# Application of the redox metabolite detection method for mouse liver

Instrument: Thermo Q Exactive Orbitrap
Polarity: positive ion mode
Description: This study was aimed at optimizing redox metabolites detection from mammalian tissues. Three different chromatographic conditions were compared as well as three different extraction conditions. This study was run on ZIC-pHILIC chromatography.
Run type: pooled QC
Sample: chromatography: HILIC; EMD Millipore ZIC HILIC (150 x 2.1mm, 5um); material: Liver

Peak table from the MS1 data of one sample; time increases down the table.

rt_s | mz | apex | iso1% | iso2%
671 | 225.196 | 2.2e4 | - | -
671 | 600.519 | 1.6e4 | - | -
673 | 372.545 | 8.2e4 | - | -
673 | 766.063 | 5.3e4 | - | -
673 | 204.123 | 4.7e4 | - | -
673 | 304.299 | 3.9e4 | - | -
673 | 102.091 | 3.2e4 | - | -
673 | 214.180 | 3.1e4 | - | -
673 | 361.366 | 3.1e4 | - | -
673 | 449.366 | 2.9e4 | - | -
673 | 369.428 | 2.7e4 | - | -
673 | 150.027 | 2.6e4 | - | -
673 | 155.118 | 2.6e4 | - | -
673 | 206.067 | 2.5e4 | - | -
673 | 280.104 | 2.3e4 | - | -
673 | 685.201 | 2.3e4 | - | -
673 | 160.181 | 2.3e4 | - | -
673 | 278.269 | 2.2e4 | - | -
673 | 157.122 | 2.0e4 | - | -
673 | 166.064 | 1.9e4 | - | -
673 | 106.086 | 1.8e4 | - | -
675 | 207.005 | 1.2e5 | - | -
675 | 278.063 | 1.0e5 | - | -
675 | 360.996 | 3.9e4 | - | -
675 | 169.086 | 3.0e4 | - | -
675 | 238.180 | 2.2e4 | - | -
675 | 570.456 | 2.1e4 | - | -
678 | 326.982 | 5.3e4 | - | -
678 | 449.077 | 4.6e4 | - | -
678 | 340.010 | 4.0e4 | - | -
678 | 333.058 | 3.7e4 | - | -
678 | 402.978 | 3.4e4 | - | -
678 | 298.993 | 2.6e4 | - | -
678 | 186.149 | 2.4e4 | - | -
678 | 79.021 | 1.9e4 | - | -
680 | 148.025 | 4.1e4 | - | -
680 | 582.060 | 3.9e4 | - | -
680 | 124.059 | 3.7e4 | - | -
680 | 424.959 | 3.4e4 | - | -
680 | 172.097 | 3.2e4 | - | -
680 | 340.267 | 3.2e4 | - | -
680 | 178.152 | 3.1e4 | - | -
680 | 261.121 | 3.0e4 | - | -
680 | 118.068 | 2.9e4 | - | -
680 | 287.221 | 2.7e4 | - | -
680 | 240.096 | 2.6e4 | - | -
680 | 220.177 | 2.6e4 | - | -
680 | 229.235 | 2.6e4 | - | -
680 | 189.149 | 2.6e4 | - | -
680 | 472.339 | 2.3e4 | - | -
680 | 405.299 | 2.2e4 | - | -
680 | 237.169 | 1.9e4 | - | -
682 | 746.093 | 4.1e4 | - | -
682 | 252.159 | 2.9e4 | - | -
682 | 180.159 | 2.7e4 | - | -
682 | 168.138 | 2.7e4 | - | -
682 | 206.067 | 2.6e4 | - | -
682 | 166.107 | 2.5e4 | - | -
682 | 183.138 | 2.4e4 | - | -
682 | 178.123 | 2.2e4 | - | -
682 | 215.103 | 1.7e4 | - | -
684 | 268.893 | 3.5e4 | - | -
684 | 242.907 | 2.5e4 | - | -
684 | 181.122 | 2.1e4 | - | -
684 | 226.904 | 2.0e4 | - | -
686 | 186.912 | 5.6e4 | - | -
686 | 186.944 | 5.5e4 | - | -
686 | 655.169 | 4.4e4 | - | -
686 | 238.898 | 3.8e4 | - | -
686 | 198.906 | 2.5e4 | - | -
686 | 226.097 | 2.4e4 | - | -
686 | 362.211 | 2.3e4 | - | -
686 | 139.075 | 2.3e4 | - | -
686 | 109.101 | 2.3e4 | - | -
686 | 185.154 | 2.2e4 | - | -
686 | 211.169 | 2.2e4 | - | -
686 | 201.087 | 1.9e4 | - | -
686 | 177.112 | 1.8e4 | - | -
689 | 689.209 | 4.0e4 | - | -
689 | 203.956 | 3.9e4 | - | -
689 | 128.071 | 3.6e4 | - | -
689 | 311.101 | 3.2e4 | - | -
689 | 223.954 | 2.6e4 | - | -
689 | 684.253 | 2.3e4 | - | -
689 | 208.118 | 2.1e4 | - | -
689 | 197.008 | 1.9e4 | - | -
689 | 340.883 | 1.7e4 | - | -
689 | 309.227 | 1.7e4 | - | -
691 | 234.918 | 4.8e4 | - | -
691 | 116.071 | 3.2e4 | - | -
691 | 120.972 | 2.9e4 | - | -
691 | 217.107 | 2.8e4 | - | -
691 | 521.381 | 2.8e4 | - | -
691 | 274.910 | 2.7e4 | - | -
691 | 437.345 | 2.6e4 | - | -
691 | 153.127 | 2.1e4 | - | -
691 | 136.076 | 1.6e4 | - | -
693 | 144.927 | 8.2e4 | - | -
693 | 98.984 | 4.5e4 | - | -
693 | 192.050 | 3.8e4 | - | -
